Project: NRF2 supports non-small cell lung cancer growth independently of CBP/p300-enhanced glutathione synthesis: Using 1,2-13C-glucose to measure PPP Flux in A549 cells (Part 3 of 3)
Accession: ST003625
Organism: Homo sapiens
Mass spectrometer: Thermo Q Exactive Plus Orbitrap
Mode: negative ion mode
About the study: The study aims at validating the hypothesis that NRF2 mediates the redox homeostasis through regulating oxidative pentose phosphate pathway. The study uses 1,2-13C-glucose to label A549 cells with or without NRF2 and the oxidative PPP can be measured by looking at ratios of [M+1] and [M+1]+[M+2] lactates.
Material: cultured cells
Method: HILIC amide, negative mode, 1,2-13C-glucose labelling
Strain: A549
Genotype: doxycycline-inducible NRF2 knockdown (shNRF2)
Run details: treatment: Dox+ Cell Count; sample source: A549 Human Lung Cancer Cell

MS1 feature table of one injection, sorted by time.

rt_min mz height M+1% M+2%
3.36 60.016 2.4e6 - -
3.36 189.048 4.4e6 10 2
3.36 187.041 3.9e6 - -
3.36 191.055 1.4e6 - -
3.36 188.052 1.4e6 - -
3.36 221.012 1.2e6 - -
3.36 186.045 1.1e6 - -
3.36 88.996 1.1e6 - -
3.36 254.080 1.0e6 - -
3.36 88.039 5.0e5 - -
3.36 190.058 3.8e5 - -
3.36 256.077 3.6e5 - -
3.36 146.982 1.7e6 - -
3.36 223.019 1.5e6 7 -
3.36 245.975 6.8e5 - -
3.36 243.968 6.3e5 - -
3.36 225.025 5.0e5 - -
3.36 202.108 3.6e5 - -
3.37 286.091 3.2e5 - -
3.37 330.117 1.6e6 17 -
3.37 332.124 1.0e6 13 -
3.38 317.065 4.0e5 - -
3.38 339.904 3.0e5 - -
3.39 243.099 7.5e5 - -
3.39 241.093 6.8e5 - -
3.39 315.059 6.7e5 15 -
3.39 313.052 3.8e5 - -
3.40 151.060 1.0e6 - -
3.40 324.993 6.6e5 - -
3.40 61.017 4.7e5 - -
3.40 243.062 4.0e5 - -
3.40 327.000 3.5e5 - -
3.40 276.085 3.9e6 - -
3.40 278.092 2.4e6 12 -
3.40 357.068 3.5e5 - -
3.41 123.901 3.3e6 - -
3.41 147.044 1.4e6 - -
3.41 125.899 1.1e6 - -
3.41 246.075 6.3e5 - -
3.41 153.067 3.5e5 - -
3.41 92.927 1.5e6 - -
3.41 134.894 1.5e6 - -
3.41 94.924 9.3e5 - -
3.41 127.896 6.1e5 - -
3.41 208.934 5.8e5 - -
3.41 187.037 4.9e5 - -
3.41 115.020 4.8e5 - -
3.41 222.030 4.4e5 - -
3.41 116.049 4.2e5 - -
3.41 136.891 3.4e5 - -
3.41 210.931 3.0e5 - -
3.42 232.059 2.9e6 13 -
3.42 92.033 2.2e6 - -
3.42 271.070 9.5e5 - -
3.42 202.041 2.6e6 - -
3.42 123.901 2.4e6 - -
3.42 277.089 5.3e5 - -
3.42 344.135 4.1e5 - -
3.42 315.097 4.0e5 - -
3.42 317.103 3.5e5 - -
3.43 346.142 7.9e5 - -
3.43 173.033 6.6e5 - -
3.43 206.054 4.1e5 - -
3.44 212.090 9.5e5 - -
3.44 144.066 6.0e5 - -
3.45 127.000 4.4e6 - -
3.45 242.101 4.4e6 11 -
3.45 244.108 2.5e6 10 -
3.45 312.122 1.7e6 18 -
3.45 314.128 1.1e6 19 23
3.45 171.027 1.1e6 - -
3.45 312.157 8.9e5 - -
3.45 283.164 4.4e5 - -
3.45 266.062 3.9e5 - -
3.45 310.114 8.4e5 19 -
3.45 188.045 5.3e5 - -
3.45 258.066 3.8e5 - -
3.46 317.127 6.2e5 - -
3.46 353.193 8.9e5 21 26
3.46 315.120 4.9e5 - -
3.46 310.151 3.3e5 - -
3.47 94.924 5.3e5 - -
3.47 173.081 5.4e5 - -
3.48 134.046 4.8e6 - -
3.48 317.147 7.6e5 - -
3.48 117.026 3.1e5 - -
3.48 197.807 4.6e5 - -
3.48 262.079 4.5e5 - -
3.48 195.810 3.7e5 - -
3.49 318.150 9.5e5 17 -
3.49 436.085 4.6e5 - -
3.49 271.032 4.3e5 - -
3.49 339.020 3.3e5 - -
3.49 383.046 3.2e5 - -
3.50 270.111 4.3e5 - -
3.50 224.105 3.7e6 12 24
3.50 268.104 1.4e6 - -
3.50 158.014 5.4e5 - -
3.51 313.134 3.6e6 - -
3.51 179.055 3.0e6 - -
